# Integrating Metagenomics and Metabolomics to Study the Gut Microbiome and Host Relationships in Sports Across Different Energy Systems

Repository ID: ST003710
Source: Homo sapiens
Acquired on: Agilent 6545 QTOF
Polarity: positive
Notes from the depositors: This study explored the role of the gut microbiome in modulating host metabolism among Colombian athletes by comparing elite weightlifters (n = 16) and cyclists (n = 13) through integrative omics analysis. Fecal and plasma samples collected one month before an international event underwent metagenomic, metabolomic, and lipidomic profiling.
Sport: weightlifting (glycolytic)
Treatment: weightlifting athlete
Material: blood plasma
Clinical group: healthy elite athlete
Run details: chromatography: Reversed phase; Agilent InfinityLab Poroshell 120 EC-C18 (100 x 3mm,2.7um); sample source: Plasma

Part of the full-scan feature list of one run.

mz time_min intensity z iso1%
129.019 14.61 2.1e3 - -
354.338 14.61 2.0e3 - -
337.330 14.61 2.0e3 - -
412.295 14.61 1.8e3 - -
496.341 14.61 1.7e3 - -
890.501 14.61 1.5e3 - -
892.524 14.61 1.4e3 - -
399.250 14.61 1.3e3 - -
824.647 14.61 1.3e3 - -
829.553 14.61 1.3e3 - -
390.314 14.63 3.1e3 - -
435.348 14.63 2.2e3 - -
577.407 14.63 2.0e3 - -
374.304 14.63 1.8e3 - -
158.154 14.63 1.7e3 - -
627.535 14.63 1.5e3 - -
376.318 14.63 1.5e3 - -
561.413 14.63 1.4e3 - -
417.338 14.63 1.4e3 - -
448.349 14.63 1.3e3 - -
628.464 14.64 7.3e3 1 41
519.406 14.64 4.7e3 - -
493.389 14.64 3.6e3 - -
537.415 14.64 3.4e3 - -
888.522 14.64 2.1e3 - -
438.379 14.64 1.9e3 - -
475.377 14.64 1.8e3 - -
850.567 14.64 1.6e3 - -
536.167 14.64 1.5e3 - -
794.517 14.64 1.2e3 - -
508.370 14.64 1.2e3 - -
556.441 14.64 1.1e3 - -
797.453 14.66 4.7e3 - -
559.399 14.66 4.5e3 - -
85.942 14.66 4.1e3 - -
501.393 14.66 2.1e3 - -
521.888 14.66 2.0e3 - -
121.072 14.66 1.5e3 - -
531.367 14.67 4.0e3 - -
788.348 14.67 2.7e3 - -
477.357 14.67 1.7e3 - -
679.510 14.69 2.0e3 - -
885.501 14.69 1.9e3 - -
479.336 14.69 1.9e3 - -
114.091 14.69 1.6e3 - -
584.438 14.71 8.3e3 1 33
798.563 14.71 2.6e3 - -
230.248 14.71 1.6e3 - -
236.238 14.71 1.6e3 - -
923.494 14.71 1.5e3 - -
117.091 14.71 1.4e3 - -
393.321 14.71 1.3e3 - -
614.482 14.71 1.2e3 - -
713.501 14.72 3.2e3 1 49
798.632 14.72 2.7e3 - -
792.643 14.72 2.5e3 - -
816.637 14.72 2.1e3 - -
778.568 14.72 2.0e3 - -
792.498 14.72 1.5e3 - -
479.370 14.72 1.4e3 - -
631.479 14.72 1.2e3 - -
185.078 14.74 2.3e3 - -
62.929 14.74 2.3e3 - -
798.455 14.74 2.2e3 - -
726.554 14.74 2.0e3 - -
848.649 14.74 1.9e3 - -
726.506 14.74 1.8e3 - -
256.264 14.74 1.7e3 - -
829.555 14.74 1.7e3 - -
767.626 14.74 1.6e3 - -
433.367 14.74 1.5e3 - -
912.524 14.74 1.4e3 - -
850.667 14.74 1.3e3 - -
510.453 14.76 3.3e3 - -
807.629 14.76 2.7e3 - -
886.511 14.76 2.1e3 - -
256.300 14.76 1.4e3 - -
849.640 14.76 1.3e3 - -
640.537 14.77 3.0e3 1 44
503.410 14.77 3.0e3 - -
374.303 14.77 1.6e3 - -
184.088 14.79 2.3e3 - -
277.216 14.79 1.8e3 - -
884.526 14.79 1.4e3 - -
239.238 14.81 6.2e3 - -
429.374 14.81 5.2e3 - -
465.218 14.81 4.9e3 - -
83.086 14.81 2.8e3 - -
733.609 14.81 2.5e3 - -
378.299 14.81 2.3e3 - -
541.387 14.81 1.8e3 - -
573.451 14.81 1.5e3 - -
81.070 14.81 1.4e3 - -
485.360 14.81 1.4e3 - -
304.320 14.81 1.3e3 - -
84.946 14.82 2.2e3 - -
740.558 14.82 2.1e3 - -
707.541 14.82 1.3e3 - -
85.101 14.82 1.3e3 - -
379.227 14.84 7.2e3 - -
